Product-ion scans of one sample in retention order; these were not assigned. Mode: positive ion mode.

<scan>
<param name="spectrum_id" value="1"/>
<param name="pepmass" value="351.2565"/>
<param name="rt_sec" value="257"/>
<masses>55.0634 84.0891 146.8690 157.1326 195.0345 232.9822 265.9919 267.1723 291.0575 351.2590</masses>
<heights>2.0 1.7 2.2 3.4 3.5 5.5 1.5 3.0 1.5 100.0</heights>
</scan>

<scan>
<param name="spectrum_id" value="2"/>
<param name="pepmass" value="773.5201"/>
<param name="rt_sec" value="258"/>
<masses>184.0742 195.0365 195.0560 217.0153 219.1700 219.1762 444.3737 579.4537 613.3817 713.3057 713.3376 713.3861 713.4451 715.4027 773.5153</masses>
<heights>28.0 14.2 2.6 5.3 1.9 4.6 5.3 38.4 4.6 3.3 5.0 16.3 8.3 5.0 100.0</heights>
</scan>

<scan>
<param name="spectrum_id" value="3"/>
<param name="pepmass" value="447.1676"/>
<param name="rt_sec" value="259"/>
<masses>59.0649 116.9676 117.0127 147.1162 195.0350 195.0638 253.0875 259.0123 335.0446 371.0711 389.0715 391.1047 391.1165 391.1283 447.1692</masses>
<heights>8.9 13.0 5.0 6.8 42.7 3.9 43.5 4.5 3.4 1.8 1.8 1.8 5.5 1.8 100.0</heights>
</scan>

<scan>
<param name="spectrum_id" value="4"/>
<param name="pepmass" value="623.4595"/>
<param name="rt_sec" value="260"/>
<masses>59.0649 371.0425 545.2790 565.2368 623.4592</masses>
<heights>6.7 4.2 2.5 5.1 100.0</heights>
</scan>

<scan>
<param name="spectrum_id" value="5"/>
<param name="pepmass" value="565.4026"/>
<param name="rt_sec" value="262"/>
<masses>116.9686 195.0355 268.9484 310.9954 329.0067 371.0534 565.4016</masses>
<heights>4.5 27.0 3.3 5.6 13.3 100.0 15.2</heights>
</scan>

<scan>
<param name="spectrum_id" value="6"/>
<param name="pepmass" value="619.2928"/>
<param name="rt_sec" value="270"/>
<masses>269.1828 279.1322 297.1240 507.1619 507.1833 563.2281 619.2932</masses>
<heights>4.1 4.2 1.4 35.4 20.7 10.9 100.0</heights>
</scan>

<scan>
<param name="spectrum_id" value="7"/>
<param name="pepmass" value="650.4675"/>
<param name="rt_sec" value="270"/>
<masses>125.0012 166.0504 184.0718 184.1050 202.0700 220.0802 300.1295 340.0050 605.3076 650.4710</masses>
<heights>0.9 1.1 43.0 1.0 6.3 14.9 0.9 1.3 1.8 100.0</heights>
</scan>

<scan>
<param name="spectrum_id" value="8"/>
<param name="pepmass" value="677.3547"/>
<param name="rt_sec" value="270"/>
<masses>59.0622 59.0703 338.3423 579.5331 616.1770 617.1611 617.2026</masses>
<heights>30.3 13.5 45.1 25.3 17.4 100.0 26.1</heights>
</scan>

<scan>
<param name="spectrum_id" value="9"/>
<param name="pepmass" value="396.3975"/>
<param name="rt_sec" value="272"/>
<masses>59.0642 83.0913 113.1284 119.0739 149.0216 249.0706</masses>
<heights>79.9 2.7 12.5 12.8 100.0 4.6</heights>
</scan>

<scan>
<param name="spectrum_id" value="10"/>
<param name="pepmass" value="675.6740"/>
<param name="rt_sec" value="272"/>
<masses>86.1018 125.0005 184.0725 185.0772 186.0793 186.0973 338.3420 675.6698</masses>
<heights>2.4 5.9 100.0 31.2 12.3 2.7 38.2 15.3</heights>
</scan>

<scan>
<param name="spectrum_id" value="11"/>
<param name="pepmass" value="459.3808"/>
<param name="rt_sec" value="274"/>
<masses>165.0272 215.1445 216.1477 224.0605 279.1068 279.1242 280.1198 305.2467 335.1739 336.1783 361.0896 361.0972 417.1534 418.1632 459.3751</masses>
<heights>2.5 8.7 8.7 11.9 13.2 6.6 28.8 10.4 20.6 10.9 16.3 16.3 45.9 100.0 72.2</heights>
</scan>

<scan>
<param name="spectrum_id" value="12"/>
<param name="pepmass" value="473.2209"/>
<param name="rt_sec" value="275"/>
<masses>147.0204 147.1165 165.0309 210.9913 229.0023 305.0332 361.0954 417.1585 473.2209</masses>
<heights>13.3 4.0 5.2 3.3 4.8 5.1 12.7 100.0 44.6</heights>
</scan>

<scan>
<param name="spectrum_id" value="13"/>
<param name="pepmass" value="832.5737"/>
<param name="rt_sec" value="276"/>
<masses>116.9685 184.0722 185.0764 262.2535 490.4399 490.4607 490.5134 541.2758 649.4614 703.3602 708.4666 814.5634</masses>
<heights>2.3 60.5 4.3 15.2 2.4 40.0 7.1 4.9 2.7 5.6 2.8 100.0</heights>
</scan>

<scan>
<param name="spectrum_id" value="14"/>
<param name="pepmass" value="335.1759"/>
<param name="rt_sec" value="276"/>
<masses>57.0764 141.0907 141.1058 146.8734 148.8876 192.1150 193.0380 215.1445 223.0503 232.9877 233.9889 241.1571 243.1727 256.9683 271.2045 271.2133 274.9757 279.1120 283.1476 335.1798</masses>
<heights>8.7 11.4 4.6 9.3 16.4 10.7 2.7 14.1 24.4 8.8 14.7 6.0 12.0 20.0 23.1 3.2 6.4 4.8 19.4 100.0</heights>
</scan>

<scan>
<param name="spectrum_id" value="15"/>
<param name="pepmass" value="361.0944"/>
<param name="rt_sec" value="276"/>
<masses>91.0582 115.0557 142.0785 147.0220 159.0805 165.0273 175.0305 187.0256 195.0398 215.1447 223.0512 228.9958 240.9852 241.0695 279.1134 305.0328 361.0952</masses>
<heights>1.0 2.3 1.3 8.4 7.4 1.4 1.4 1.5 5.9 1.6 6.2 4.8 5.0 6.6 22.2 22.3 100.0</heights>
</scan>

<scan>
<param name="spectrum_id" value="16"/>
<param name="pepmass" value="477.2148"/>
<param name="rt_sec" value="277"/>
<masses>57.0740 147.0221 147.1168 159.0773 193.0394 205.0336 213.1640 215.1425 223.0520 223.0684 241.0612 243.1771 271.2045 279.1144 305.0314 305.1682 334.1012 335.1770 361.0959 417.1587 477.2162</masses>
<heights>2.8 4.0 3.1 4.0 3.9 2.5 4.6 10.6 14.6 2.1 2.5 3.8 18.2 27.3 13.6 2.0 2.9 56.1 40.9 100.0 2.3</heights>
</scan>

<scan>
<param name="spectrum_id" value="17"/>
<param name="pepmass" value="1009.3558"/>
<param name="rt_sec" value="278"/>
<masses>195.0340 371.0497 371.0659 389.0676 465.0404 479.0892 481.0762 481.0891 815.3186 896.2419 897.2343 953.2968 1009.3610</masses>
<heights>4.1 2.2 0.9 3.9 1.4 1.4 5.3 2.7 1.9 3.4 36.7 33.0 100.0</heights>
</scan>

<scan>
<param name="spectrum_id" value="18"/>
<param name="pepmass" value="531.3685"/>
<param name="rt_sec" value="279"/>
<masses>59.0644 59.0733 59.0831 232.9899 531.3697</masses>
<heights>12.1 2.1 4.3 17.0 100.0</heights>
</scan>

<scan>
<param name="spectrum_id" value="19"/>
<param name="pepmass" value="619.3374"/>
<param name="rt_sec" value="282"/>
<masses>223.0535 431.1342 509.1820</masses>
<heights>11.0 30.7 100.0</heights>
</scan>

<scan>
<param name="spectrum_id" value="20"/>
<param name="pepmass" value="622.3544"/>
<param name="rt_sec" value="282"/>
<masses>215.1429 216.1463 223.0520 224.0553 241.0627 271.2057 272.2094 279.1150 280.1182 335.1770 336.1811 397.0609 398.0634 433.1536 434.1577 453.1229 454.1265 509.1852 510.1887 565.2479 566.2507 620.3435</masses>
<heights>6.3 5.4 22.2 13.5 3.8 11.2 14.9 20.9 17.1 16.3 20.3 5.9 7.1 9.5 13.1 22.2 34.0 44.7 100.0 16.2 64.4 7.0</heights>
</scan>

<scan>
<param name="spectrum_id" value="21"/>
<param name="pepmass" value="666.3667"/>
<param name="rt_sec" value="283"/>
<masses>271.2046 335.1794 433.1525 453.1233 509.1866 565.2460 621.3102 666.3680</masses>
<heights>2.1 2.2 3.8 3.9 12.8 7.3 100.0 91.6</heights>
</scan>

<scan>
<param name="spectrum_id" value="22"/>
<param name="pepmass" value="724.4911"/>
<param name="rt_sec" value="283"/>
<masses>184.0729 510.1922 621.3026 622.3118 623.3159 667.2011 683.2312 724.4904</masses>
<heights>6.0 2.3 7.8 19.0 58.2 4.8 100.0 14.1</heights>
</scan>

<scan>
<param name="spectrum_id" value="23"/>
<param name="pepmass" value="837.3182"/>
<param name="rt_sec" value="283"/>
<masses>217.0174 641.2466 643.2907 777.2567 837.3209</masses>
<heights>27.8 2.5 100.0 5.8 95.7</heights>
</scan>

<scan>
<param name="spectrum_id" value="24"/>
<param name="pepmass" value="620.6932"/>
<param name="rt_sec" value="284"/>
<masses>104.1092 147.1171 213.1627 215.1432 223.0517 241.0601 241.1947 243.1689 243.1810 244.9972 271.2050 279.1135 335.1773 397.0677 415.1506 433.1544 453.1244 509.1832 510.1797 565.2454 602.4417 605.2892</masses>
<heights>2.9 2.6 2.5 5.1 14.3 3.2 3.5 2.6 2.4 2.8 21.1 20.1 26.0 6.9 9.3 8.6 38.7 100.0 2.7 77.8 4.1 4.7</heights>
</scan>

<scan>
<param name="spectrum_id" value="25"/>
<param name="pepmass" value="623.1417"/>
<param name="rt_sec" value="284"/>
<masses>223.0519 224.0535 271.2045 272.2080 279.1151 280.1187 281.1233 335.1786 336.1801 337.1835 433.1534 434.1591 435.1624 453.1207 454.1256 455.1287 509.1827 510.1887 511.1903 565.2446 566.2508 567.2551</masses>
<heights>25.1 15.1 9.8 11.5 14.8 16.3 7.3 15.2 16.7 6.3 9.1 11.6 6.2 14.3 27.1 12.4 32.9 100.0 56.1 9.8 71.4 50.4</heights>
</scan>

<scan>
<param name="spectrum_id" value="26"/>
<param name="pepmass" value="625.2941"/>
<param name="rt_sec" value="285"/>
<masses>215.1439 223.0537 224.0576 225.0592 271.2034 279.1143 280.1149 281.1190 335.1768 336.1839 338.1929 400.0712 453.1235 456.1355 509.1841 511.1953 512.1967 512.2129 513.1940 565.2480 568.2778 569.2623</masses>
<heights>3.1 7.9 3.2 4.2 4.3 7.7 3.2 3.4 5.4 3.9 3.5 4.3 13.2 6.8 31.9 8.3 11.9 3.8 17.0 100.0 3.4 18.6</heights>
</scan>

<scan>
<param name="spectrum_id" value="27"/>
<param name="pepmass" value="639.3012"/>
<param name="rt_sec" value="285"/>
<masses>223.0519 224.0551 271.2060 272.2091 279.1147 280.1177 335.1775 336.1809 453.1233 454.1266 509.1852 510.1892 565.2477 566.2509 621.3103 622.3132</masses>
<heights>5.4 3.1 3.2 3.4 4.7 4.1 4.7 5.7 5.9 9.3 14.4 33.8 5.9 29.4 6.2 100.0</heights>
</scan>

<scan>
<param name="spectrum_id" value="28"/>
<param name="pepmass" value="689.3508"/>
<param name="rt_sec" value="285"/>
<masses>69.0493 621.3428 629.3242 689.3462</masses>
<heights>19.0 2.2 11.8 100.0</heights>
</scan>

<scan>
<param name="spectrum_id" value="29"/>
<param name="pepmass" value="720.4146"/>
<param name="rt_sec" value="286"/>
<masses>100.1129 184.0758 185.0761 325.1022 367.0945 472.1071 621.3164 660.2629 678.2630 720.4160</masses>
<heights>8.0 10.4 2.1 2.2 1.2 2.1 9.2 4.8 2.5 100.0</heights>
</scan>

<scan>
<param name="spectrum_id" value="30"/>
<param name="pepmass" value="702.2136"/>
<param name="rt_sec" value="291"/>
<masses>184.0714 223.0583 223.0642 267.0010 281.0503 297.0818 315.0845 315.1033 341.0147 355.0727 371.1002 371.1338 429.0895 429.1152 445.1197 445.1487 503.1071 642.1548 642.2291 667.1738 702.2108</masses>
<heights>5.5 2.0 11.8 13.8 14.4 16.0 1.2 2.4 14.9 56.2 46.7 3.9 29.7 7.3 33.8 4.3 7.6 5.1 3.4 13.0 100.0</heights>
</scan>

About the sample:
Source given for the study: Homo sapiens/Rattus norvegicus
This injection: method: QTOF positive mode
Dataset: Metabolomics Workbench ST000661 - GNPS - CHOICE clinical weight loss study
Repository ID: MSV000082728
